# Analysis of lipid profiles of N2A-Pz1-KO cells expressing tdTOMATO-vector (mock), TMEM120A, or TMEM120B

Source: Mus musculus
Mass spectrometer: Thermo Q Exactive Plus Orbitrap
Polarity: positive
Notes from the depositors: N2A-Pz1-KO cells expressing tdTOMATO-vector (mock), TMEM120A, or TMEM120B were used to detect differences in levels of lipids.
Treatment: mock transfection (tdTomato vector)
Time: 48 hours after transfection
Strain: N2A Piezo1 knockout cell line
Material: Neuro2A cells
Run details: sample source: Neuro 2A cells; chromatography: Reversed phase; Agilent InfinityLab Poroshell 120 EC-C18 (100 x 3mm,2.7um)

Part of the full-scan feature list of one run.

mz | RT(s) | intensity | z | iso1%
630.6025 | 902 | 1.3e6 | 1 | 45
370.3543 | 903 | 7.9e5 | - | -
898.7246 | 903 | 3.1e6 | 1 | 63
607.5655 | 904 | 6.8e5 | 1 | 44
604.5291 | 904 | 4.2e6 | 1 | 43
642.6025 | 904 | 3.5e6 | 1 | 44
565.5551 | 904 | 3.2e6 | - | -
369.3511 | 904 | 2.5e6 | - | -
583.5653 | 905 | 8.3e6 | 1 | 43
566.5583 | 906 | 1.3e6 | 1 | 22
585.5720 | 906 | 7.5e5 | - | -
668.6178 | 907 | 3.7e6 | 1 | 45
600.5919 | 907 | 7.8e6 | 1 | 43
609.5809 | 907 | 2.0e6 | 1 | 43
694.6334 | 908 | 1.3e6 | 1 | 45
626.6075 | 909 | 4.2e6 | 1 | 42
579.6181 | 909 | 1.9e6 | 1 | 41
680.7381 | 909 | 9.9e5 | 1 | 54
858.7301 | 911 | 1.3e6 | 1 | 52
832.7148 | 911 | 1.7e6 | 1 | 51
668.5817 | 911 | 6.9e5 | - | -
647.4580 | 915 | 2.6e6 | 1 | 45
565.9103 | 915 | 9.5e5 | - | -
755.6521 | 915 | 8.6e5 | - | -
874.7204 | 916 | 2.7e6 | 1 | 54
754.6488 | 916 | 1.5e6 | - | -
900.7403 | 917 | 4.9e6 | 1 | 60
658.6337 | 917 | 2.3e6 | 1 | 43
671.6370 | 917 | 9.8e5 | 1 | 23
670.6337 | 919 | 2.2e6 | - | -
926.7561 | 919 | 1.5e6 | 1 | 59
593.9416 | 919 | 9.2e5 | - | -
611.5967 | 920 | 2.4e6 | 1 | 42
696.6491 | 920 | 2.8e6 | 1 | 49
593.5862 | 920 | 8.5e5 | 1 | 43
629.6267 | 921 | 1.2e6 | 1 | 23
637.6124 | 921 | 8.5e5 | 1 | 41
628.6232 | 923 | 2.8e6 | - | -
654.6388 | 923 | 1.7e6 | 1 | 46
722.6648 | 923 | 9.2e5 | 1 | 49
929.7751 | 930 | 1.1e6 | - | -
928.7716 | 932 | 1.9e6 | - | -
686.6649 | 933 | 1.1e6 | - | -
698.6647 | 934 | 3.5e6 | 1 | 47
639.6279 | 934 | 1.1e6 | 1 | 42
954.7873 | 934 | 9.4e5 | - | -
724.6803 | 935 | 2.4e6 | 1 | 47
656.6544 | 936 | 1.2e6 | 1 | 45
682.6699 | 937 | 7.8e5 | - | -
812.6542 | 940 | 9.7e6 | 1 | 60
817.6091 | 940 | 1.1e6 | 1 | 59
840.6852 | 940 | 9.4e5 | 1 | 57
795.6277 | 941 | 1.0e6 | 1 | 58
956.8030 | 947 | 1.3e6 | 1 | 63
877.7821 | 948 | 1.2e6 | 1 | 55
740.6754 | 948 | 8.8e5 | 1 | 50
726.6962 | 948 | 1.7e6 | 1 | 48
982.8187 | 949 | 1.1e6 | 1 | 66
766.6909 | 951 | 9.7e5 | 1 | 53
752.7118 | 951 | 9.2e5 | 1 | 52
556.5658 | 956 | 5.6e6 | 1 | 41
539.5394 | 956 | 7.6e5 | 1 | 42
582.5814 | 958 | 2.1e6 | 1 | 44
984.8342 | 961 | 7.7e5 | - | -
768.7067 | 964 | 2.5e6 | 1 | 51
1010.8500 | 964 | 8.8e5 | 1 | 66
880.7167 | 965 | 1.4e6 | 1 | 66
688.5866 | 968 | 7.4e5 | 1 | 52
794.7221 | 968 | 3.3e6 | 1 | 56
820.7377 | 972 | 2.1e6 | 1 | 56
924.8213 | 974 | 6.8e5 | 1 | 62
584.5970 | 976 | 9.1e6 | 1 | 41
567.5705 | 976 | 1.0e6 | 1 | 41
589.5521 | 977 | 1.1e6 | 1 | 39
846.7532 | 977 | 7.6e5 | - | -
610.6124 | 978 | 1.3e6 | 1 | 42
796.7378 | 983 | 4.2e6 | 1 | 55
913.8907 | 984 | 1.3e6 | - | -
834.7521 | 984 | 2.3e6 | 1 | 54
857.8280 | 984 | 1.6e6 | 1 | 56
828.7912 | 984 | 1.6e6 | - | -
829.7971 | 985 | 2.5e7 | 1 | 57
899.8751 | 985 | 1.4e6 | 1 | 60
914.8942 | 986 | 7.7e5 | - | -
822.7537 | 986 | 7.1e6 | 1 | 58
723.6615 | 988 | 6.2e6 | 1 | 49
717.6212 | 988 | 1.1e6 | 1 | 29
848.7685 | 990 | 5.5e6 | 1 | 59
716.6178 | 990 | 2.2e6 | - | -
874.7845 | 993 | 2.0e6 | - | -
754.7273 | 993 | 1.6e6 | 1 | 53
875.7878 | 994 | 1.2e6 | - | -
780.7430 | 996 | 1.7e6 | 1 | 53
612.6282 | 999 | 4.0e6 | 1 | 43
824.7692 | 1003 | 5.6e6 | 1 | 57
688.6017 | 1004 | 9.1e5 | - | -
850.7847 | 1006 | 1.0e7 | 1 | 58
855.7398 | 1006 | 1.0e6 | 1 | 58
876.8001 | 1009 | 8.6e6 | 1 | 63
881.7553 | 1009 | 8.5e5 | 1 | 61
664.6018 | 1011 | 1.0e6 | 1 | 51
904.8255 | 1011 | 7.7e5 | - | -
714.6173 | 1012 | 1.8e6 | 1 | 56
902.8156 | 1013 | 3.2e6 | 1 | 64
782.7586 | 1015 | 5.3e6 | 1 | 55
787.7138 | 1015 | 6.9e5 | 1 | 57
813.7293 | 1017 | 8.7e5 | 1 | 58
808.7742 | 1018 | 6.8e6 | 1 | 59
690.6173 | 1020 | 9.1e6 | 1 | 52
695.5725 | 1020 | 1.1e6 | 1 | 53
834.7898 | 1021 | 3.1e6 | 1 | 57
640.6018 | 1022 | 2.8e6 | 1 | 48
645.5572 | 1023 | 1.0e6 | 1 | 45
369.3510 | 1023 | 2.0e7 | 1 | 30
852.8002 | 1025 | 4.1e6 | 1 | 59
854.8069 | 1027 | 7.7e5 | - | -
666.6174 | 1028 | 8.0e6 | 1 | 51
878.8158 | 1028 | 7.7e6 | 1 | 62
671.5726 | 1029 | 1.1e6 | 1 | 48
883.7710 | 1029 | 7.9e5 | - | -
904.8313 | 1031 | 5.7e6 | 1 | 65
909.7866 | 1032 | 6.8e5 | 1 | 56
692.6334 | 1035 | 1.2e6 | 1 | 54
930.8469 | 1035 | 1.5e6 | 1 | 63
654.6175 | 1035 | 8.1e5 | 1 | 50
815.7451 | 1037 | 1.2e6 | - | -
810.7900 | 1038 | 9.0e6 | 1 | 58
880.8675 | 1038 | 7.8e5 | 1 | 63
816.7485 | 1039 | 6.8e5 | 1 | 28
537.5235 | 1040 | 1.5e6 | 1 | 39
841.7603 | 1041 | 1.6e6 | 1 | 59
836.8053 | 1041 | 1.3e7 | 1 | 58
906.8829 | 1042 | 8.9e5 | 1 | 68
920.8990 | 1043 | 8.8e5 | - | -
563.5390 | 1043 | 8.6e5 | 1 | 40
862.8207 | 1044 | 6.2e6 | 1 | 59
867.7759 | 1045 | 8.3e5 | 1 | 58
462.3419 | 1046 | 7.7e5 | - | -
680.6317 | 1047 | 3.2e6 | 1 | 48
642.6173 | 1047 | 7.9e5 | 1 | 45
676.6798 | 1047 | 1.5e7 | 1 | 24
369.3512 | 1050 | 1.3e8 | 1 | 30
675.6766 | 1050 | 2.9e7 | - | -
674.6705 | 1050 | 2.0e6 | - | -
703.7078 | 1050 | 1.3e6 | - | -
448.3264 | 1051 | 9.4e5 | 1 | 29
668.6331 | 1051 | 1.1e7 | 1 | 49
880.8313 | 1051 | 2.0e6 | 1 | 63
888.8364 | 1051 | 1.0e6 | 1 | 66
860.8890 | 1051 | 9.4e5 | - | -
673.5883 | 1052 | 1.2e6 | - | -
906.8469 | 1053 | 3.5e6 | 1 | 66
932.8627 | 1055 | 2.2e6 | 1 | 70
838.8213 | 1064 | 8.6e6 | 1 | 59
843.7764 | 1064 | 1.2e6 | 1 | 56
565.5548 | 1064 | 1.1e6 | - | -
869.7918 | 1067 | 1.5e6 | 1 | 60
864.8369 | 1068 | 1.0e7 | 1 | 61
890.8524 | 1071 | 4.1e6 | 1 | 65
908.8631 | 1078 | 1.2e6 | 1 | 61
934.8788 | 1081 | 2.0e6 | 1 | 66
960.8943 | 1081 | 1.4e6 | 1 | 72
696.6644 | 1081 | 8.7e5 | 1 | 52
866.8528 | 1093 | 4.1e6 | 1 | 61
871.8079 | 1094 | 8.4e5 | 1 | 59
892.8683 | 1097 | 5.1e6 | 1 | 63
897.8233 | 1097 | 1.0e6 | 1 | 62
918.8838 | 1100 | 2.2e6 | 1 | 65
936.8947 | 1108 | 9.4e5 | 1 | 65
962.9103 | 1110 | 1.6e6 | 1 | 67
988.9259 | 1114 | 9.9e5 | 1 | 71
894.8843 | 1126 | 1.8e6 | 1 | 64
920.8999 | 1129 | 2.6e6 | 1 | 65
946.9154 | 1131 | 1.1e6 | 1 | 69
990.9417 | 1144 | 9.4e5 | 1 | 70
369.3512 | 1151 | 1.0e6 | 1 | 29
922.9157 | 1163 | 8.5e5 | 1 | 67
948.9312 | 1164 | 1.3e6 | - | -
949.9346 | 1165 | 8.8e5 | - | -
369.3513 | 1194 | 7.9e5 | 1 | 30
